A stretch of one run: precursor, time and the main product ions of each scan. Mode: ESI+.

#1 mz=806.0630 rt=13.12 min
97.071; 695
180.103; 527
186.117; 228
186.124; 552
244.169; 216
294.205; 248
447.318; 248
459.289; 256
662.430; 240
689.575; 240
721.451; 335
736.520; 264
798.586; 240
806.074; 999

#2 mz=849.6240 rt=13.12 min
158.126; 21
176.140; 18
273.184; 19
389.263; 31
413.365; 27
418.375; 18
519.137; 19
610.731; 37
619.029; 18
734.918; 19
816.527; 18
816.549; 19
827.500; 24
849.630; 999

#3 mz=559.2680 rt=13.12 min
129.019; 702
177.021; 510
239.918; 574
247.145; 553
248.167; 702
300.217; 489
304.207; 468
374.122; 638
383.262; 468
430.491; 999
479.334; 468
480.424; 574
515.454; 702
518.403; 723

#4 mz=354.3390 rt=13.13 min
116.056; 124
116.111; 84
130.123; 217
181.100; 121
208.150; 90
230.194; 248
235.096; 90
271.149; 109
284.296; 999
285.309; 192
298.252; 96
309.144; 354
326.227; 177
327.234; 84

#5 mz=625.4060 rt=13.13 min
84.093; 621
117.096; 545
307.041; 424
356.297; 590
356.333; 515
368.155; 424
387.169; 605
529.336; 454
539.210; 469
543.260; 439
561.359; 424
590.502; 500
591.556; 999
607.398; 484

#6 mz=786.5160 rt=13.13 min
208.146; 22
233.190; 12
283.164; 12
501.309; 12
619.803; 11
632.128; 12
659.564; 13
688.764; 14
702.430; 15
718.290; 14
755.815; 23
769.557; 16
771.415; 12
786.521; 999

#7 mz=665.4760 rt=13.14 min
261.989; 256
282.205; 308
409.275; 525
489.478; 333
516.349; 410
585.528; 743
611.498; 295
619.585; 269
620.525; 538
625.364; 269
632.414; 512
636.333; 269
646.606; 282
648.541; 999

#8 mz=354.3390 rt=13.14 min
88.078; 72
88.108; 75
93.069; 75
133.065; 113
211.141; 82
226.218; 79
228.107; 137
229.201; 89
270.239; 123
277.154; 205
284.290; 999
284.303; 984
285.307; 161
339.174; 181

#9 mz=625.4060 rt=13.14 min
227.204; 449
293.198; 478
318.161; 463
451.390; 377
463.297; 377
469.803; 478
482.189; 362
509.361; 666
513.865; 767
544.482; 434
567.229; 406
585.469; 377
604.393; 434
605.416; 999

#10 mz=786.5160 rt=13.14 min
117.090; 14
175.143; 19
186.130; 61
227.202; 22
371.213; 22
429.228; 16
532.395; 23
620.546; 24
666.329; 15
699.482; 38
713.555; 15
726.579; 15
758.505; 15
786.520; 999

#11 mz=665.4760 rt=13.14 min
101.060; 310
119.091; 715
138.097; 999
151.038; 580
280.273; 567
387.226; 324
389.257; 324
410.991; 324
473.485; 310
501.570; 351
545.869; 486
575.537; 297
629.478; 419
631.488; 310

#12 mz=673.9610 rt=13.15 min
81.035; 400
175.137; 428
201.109; 657
269.253; 999
340.267; 599
354.204; 357
394.232; 500
415.124; 357
434.204; 585
568.445; 685
582.701; 885
589.377; 471
616.476; 542
639.425; 471

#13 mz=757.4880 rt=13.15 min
115.078; 386
185.065; 403
256.173; 421
274.131; 491
323.332; 473
514.995; 736
543.856; 386
642.626; 982
668.844; 386
699.479; 911
700.472; 666
713.407; 508
729.010; 999
753.056; 473

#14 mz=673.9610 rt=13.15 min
85.099; 320
117.086; 198
159.106; 330
177.174; 999
233.189; 424
429.294; 254
573.440; 207
593.365; 283
602.027; 226
614.540; 226
633.012; 226
633.531; 207
634.310; 217
651.746; 254

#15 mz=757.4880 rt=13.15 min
177.147; 578
185.120; 491
195.009; 648
218.125; 438
324.336; 421
440.267; 421
442.308; 999
481.261; 385
501.135; 526
564.534; 666
637.326; 596
684.933; 438
710.225; 578
740.018; 561

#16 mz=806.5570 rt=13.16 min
233.177; 713
307.222; 519
326.293; 519
464.252; 476
495.348; 627
533.345; 476
623.300; 627
673.881; 864
679.435; 476
699.972; 583
738.533; 778
738.559; 999
739.554; 713
760.382; 562

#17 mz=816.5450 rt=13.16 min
123.087; 999
159.141; 458
239.191; 749
249.126; 520
274.252; 479
429.269; 500
624.613; 458
662.455; 603
728.874; 500
738.443; 520
770.494; 603
776.884; 520
798.469; 541
799.003; 832

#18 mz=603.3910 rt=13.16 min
89.059; 24
193.089; 18
201.068; 24
209.081; 22
275.242; 20
345.209; 24
392.044; 20
481.727; 19
506.313; 25
519.113; 45
554.696; 29
560.442; 24
593.148; 21
603.398; 999

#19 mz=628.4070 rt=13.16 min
81.035; 194
119.102; 216
127.109; 259
133.083; 316
291.747; 273
331.238; 208
337.242; 338
363.211; 280
407.302; 208
415.258; 288
437.949; 187
546.351; 251
574.853; 726
628.404; 999

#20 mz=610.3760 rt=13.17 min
99.083; 485
101.114; 353
227.129; 999
355.072; 523
424.364; 353
445.773; 720
457.349; 353
457.375; 455
461.288; 485
513.111; 485
550.461; 691
571.364; 353
576.224; 353
599.424; 735

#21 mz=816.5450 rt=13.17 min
117.093; 24
226.142; 24
265.159; 17
397.199; 29
414.854; 21
420.337; 50
453.302; 20
493.058; 26
514.608; 19
560.874; 21
791.379; 23
804.069; 17
811.487; 17
816.550; 999

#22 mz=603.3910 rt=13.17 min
151.143; 574
227.204; 489
227.215; 510
266.130; 574
319.271; 723
348.157; 531
376.214; 574
407.191; 510
507.185; 871
532.178; 510
545.433; 744
556.045; 680
559.485; 531
570.301; 999

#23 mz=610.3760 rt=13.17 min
101.097; 823
117.095; 979
175.131; 470
192.031; 470
263.177; 803
281.056; 451
304.197; 411
313.309; 607
343.316; 490
355.066; 999
457.372; 979
495.518; 646
554.228; 470
575.458; 940

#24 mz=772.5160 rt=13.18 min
204.166; 11
410.700; 5
649.979; 12
758.880; 6
772.521; 999

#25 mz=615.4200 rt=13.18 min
115.078; 761
117.092; 547
131.107; 642
174.115; 975
176.139; 975
227.203; 571
371.164; 785
383.227; 642
416.261; 714
431.246; 571
443.317; 999
475.396; 785
487.319; 690
598.509; 880

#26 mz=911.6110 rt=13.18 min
234.183; 636
474.044; 605
522.947; 605
534.240; 666
565.480; 636
595.409; 757
699.460; 697
722.906; 605
763.978; 605
779.532; 999
869.514; 666
894.906; 605
904.712; 848
905.140; 787

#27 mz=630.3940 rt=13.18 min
99.079; 691
103.057; 717
145.103; 717
147.068; 615
148.086; 999
245.230; 947
361.200; 640
424.247; 666
570.493; 819
585.137; 538
588.885; 947
603.339; 691
603.416; 538
613.504; 563

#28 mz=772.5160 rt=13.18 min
175.135; 5
184.079; 6
186.129; 8
472.254; 6
474.012; 15
712.219; 7
772.521; 999

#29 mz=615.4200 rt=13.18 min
133.085; 177
221.133; 62
265.171; 70
266.250; 72
278.084; 89
349.208; 80
398.257; 97
486.390; 78
514.364; 78
555.450; 80
589.137; 86
598.468; 113
608.021; 64
615.417; 999

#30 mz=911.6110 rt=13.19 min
199.153; 22
333.214; 33
365.249; 22
389.260; 35
449.319; 20
494.264; 21
591.455; 23
730.195; 47
735.147; 25
736.758; 27
795.487; 21
875.581; 21
893.556; 20
911.607; 999

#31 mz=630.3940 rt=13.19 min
101.102; 73
131.072; 58
147.121; 68
173.128; 105
228.155; 117
375.319; 70
433.363; 171
469.347; 53
511.329; 53
545.214; 53
590.407; 70
590.473; 75
597.393; 77
630.403; 999

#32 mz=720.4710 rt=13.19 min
117.092; 25
124.095; 30
216.120; 25
302.072; 68
341.324; 97
410.237; 45
506.291; 28
533.381; 40
533.403; 29
538.137; 42
580.542; 30
621.426; 28
634.473; 35
720.479; 999

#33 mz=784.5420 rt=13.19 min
117.062; 929
187.138; 999
203.141; 432
217.171; 308
230.153; 321
282.187; 358
328.179; 333
553.482; 432
598.758; 567
665.458; 321
676.982; 481
742.942; 407
757.483; 851
784.534; 506

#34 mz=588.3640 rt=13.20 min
155.072; 367
157.128; 411
193.196; 456
215.158; 352
265.192; 338
271.168; 382
291.206; 485
380.256; 999
382.223; 338
505.418; 338
542.391; 426
547.409; 749
571.405; 558
579.731; 352

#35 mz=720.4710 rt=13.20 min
85.082; 33
167.033; 29
175.138; 29
216.107; 34
309.246; 38
441.300; 33
464.301; 47
510.105; 30
599.304; 44
634.396; 31
657.369; 31
678.175; 40
702.476; 44
720.477; 999

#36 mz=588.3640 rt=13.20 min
135.090; 414
181.943; 431
233.180; 999
244.116; 482
309.141; 603
364.213; 586
389.750; 500
415.257; 896
443.232; 431
474.301; 448
482.456; 672
492.392; 431
505.296; 620
571.492; 431

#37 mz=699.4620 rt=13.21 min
698.968; 10
699.473; 999

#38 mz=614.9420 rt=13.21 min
109.103; 547
133.080; 927
175.126; 594
177.112; 547
177.121; 666
193.128; 999
303.196; 571
361.273; 571
415.258; 571
432.378; 571
448.311; 975
490.490; 666
562.510; 975
574.557; 642

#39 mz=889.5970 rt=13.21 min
466.851; 31
472.362; 17
555.226; 22
559.176; 36
631.337; 17
662.977; 31
707.970; 24
773.456; 25
779.398; 35
828.460; 25
867.943; 20
882.115; 18
883.251; 19
889.597; 999

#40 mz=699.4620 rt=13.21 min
698.967; 8
699.473; 999

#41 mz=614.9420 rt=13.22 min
133.090; 416
177.101; 535
198.188; 483
219.116; 416
231.208; 416
255.236; 449
366.237; 583
384.791; 550
391.330; 566
403.285; 366
415.271; 999
425.311; 483
535.307; 616
599.419; 566

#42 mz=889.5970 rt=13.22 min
175.107; 29
175.129; 19
257.186; 35
318.184; 19
367.231; 19
557.337; 22
559.087; 20
656.462; 46
658.339; 69
690.618; 22
836.647; 21
867.104; 20
876.714; 27
889.586; 999

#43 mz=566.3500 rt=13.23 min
71.089; 640
117.092; 538
219.174; 615
227.196; 948
229.091; 640
240.146; 743
292.951; 589
295.887; 999
310.307; 973
443.806; 563
489.895; 589
503.488; 999
505.037; 640
520.521; 666

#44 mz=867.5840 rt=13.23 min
117.056; 16
243.218; 35
368.254; 20
372.244; 23
543.376; 14
544.550; 17
677.443; 16
700.465; 24
774.519; 16
775.858; 24
786.926; 29
826.904; 14
850.534; 21
867.579; 999

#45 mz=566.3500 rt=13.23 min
227.197; 306
244.218; 265
247.128; 275
297.142; 999
310.309; 459
328.215; 377
386.290; 275
390.386; 500
397.924; 265
412.980; 296
435.257; 255
436.868; 275
477.174; 265
550.025; 285

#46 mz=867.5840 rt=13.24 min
210.126; 37
233.170; 13
325.178; 14
401.241; 30
490.759; 13
560.059; 17
614.729; 15
654.590; 15
670.501; 21
693.782; 14
782.121; 15
822.536; 16
825.535; 14
867.584; 999

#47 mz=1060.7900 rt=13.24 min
101.102; 46
221.137; 73
227.200; 999
271.223; 69
360.282; 43
515.193; 170
544.854; 57
662.223; 46
694.451; 44
756.188; 69
872.404; 108
919.942; 51
1020.953; 48
1044.552; 43

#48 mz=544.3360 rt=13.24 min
200.112; 336
217.172; 298
263.158; 471
332.693; 269
347.246; 288
431.253; 250
457.440; 999
464.441; 307
470.170; 240
487.426; 288
516.292; 250
517.354; 500
526.293; 259
527.442; 759

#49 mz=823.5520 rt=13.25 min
97.062; 13
175.133; 14
187.115; 10
209.158; 10
407.270; 16
606.514; 10
635.429; 11
726.564; 17
727.498; 11
730.577; 11
732.050; 16
738.552; 34
802.130; 23
823.553; 999

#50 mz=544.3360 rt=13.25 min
122.929; 672
146.100; 431
257.126; 414
360.372; 431
384.926; 482
386.816; 568
402.871; 844
443.259; 551
457.326; 465
457.446; 913
486.393; 517
527.448; 792
527.490; 741
535.806; 999

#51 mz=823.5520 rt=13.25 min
87.080; 10
251.199; 12
352.336; 11
370.310; 10
406.303; 24
614.918; 11
725.032; 14
738.115; 11
743.576; 12
767.480; 9
779.057; 10
787.533; 11
811.019; 15
823.558; 999

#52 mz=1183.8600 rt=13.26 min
402.225; 42
587.078; 54
589.282; 45
603.317; 42
615.508; 92
749.113; 68
824.373; 47
1033.062; 45
1034.931; 64
1063.921; 87
1065.703; 54
1113.053; 78
1183.852; 999

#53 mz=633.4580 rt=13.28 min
131.110; 62
159.117; 65
207.105; 32
271.184; 36
327.356; 35
366.401; 32
367.375; 33
414.337; 72
438.711; 72
468.304; 56
508.388; 54
592.467; 48
597.497; 32
633.465; 999

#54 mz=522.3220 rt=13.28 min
91.054; 525
121.097; 625
123.113; 575
137.125; 999
147.075; 724
179.178; 600
199.156; 500
231.207; 575
284.055; 625
303.067; 674
307.359; 800
321.111; 824
427.206; 824
436.310; 800

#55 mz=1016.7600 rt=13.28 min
227.201; 153
228.203; 8
271.232; 7
359.281; 6
441.322; 6
948.667; 5
999.733; 5
1016.746; 999

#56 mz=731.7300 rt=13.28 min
59.050; 52
253.110; 43
257.236; 45
284.307; 58
323.103; 45
366.378; 999
367.370; 173
367.388; 175
522.347; 54
523.399; 45
617.483; 62
630.602; 51
647.496; 80
649.939; 54

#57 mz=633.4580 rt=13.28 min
81.074; 44
115.033; 27
160.936; 26
239.158; 28
307.204; 35
388.248; 107
436.240; 42
518.730; 31
571.449; 33
572.442; 28
597.485; 28
622.553; 27
622.988; 36
633.459; 999

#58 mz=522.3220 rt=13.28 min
89.059; 959
93.073; 999
211.010; 959
224.896; 719
233.049; 839
321.140; 719
384.472; 719
459.364; 719
464.423; 799
469.429; 959

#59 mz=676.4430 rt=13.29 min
151.151; 52
188.101; 25
221.078; 22
221.111; 18
233.142; 20
233.186; 22
247.210; 22
367.192; 40
477.413; 52
516.423; 19
533.903; 31
567.690; 20
657.906; 21
676.449; 999

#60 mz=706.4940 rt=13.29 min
117.093; 764
135.124; 263
157.120; 263
175.134; 748
175.141; 404
213.143; 248
233.174; 315
284.056; 338
293.102; 218
513.381; 240
580.381; 315
623.442; 346
660.391; 225
671.962; 999

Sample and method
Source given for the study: cover crops
Preparation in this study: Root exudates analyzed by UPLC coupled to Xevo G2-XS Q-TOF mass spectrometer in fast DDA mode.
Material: root exudate
Study: CoverCrop RootExudates LCMS/MS DDA
Tags: cover crops
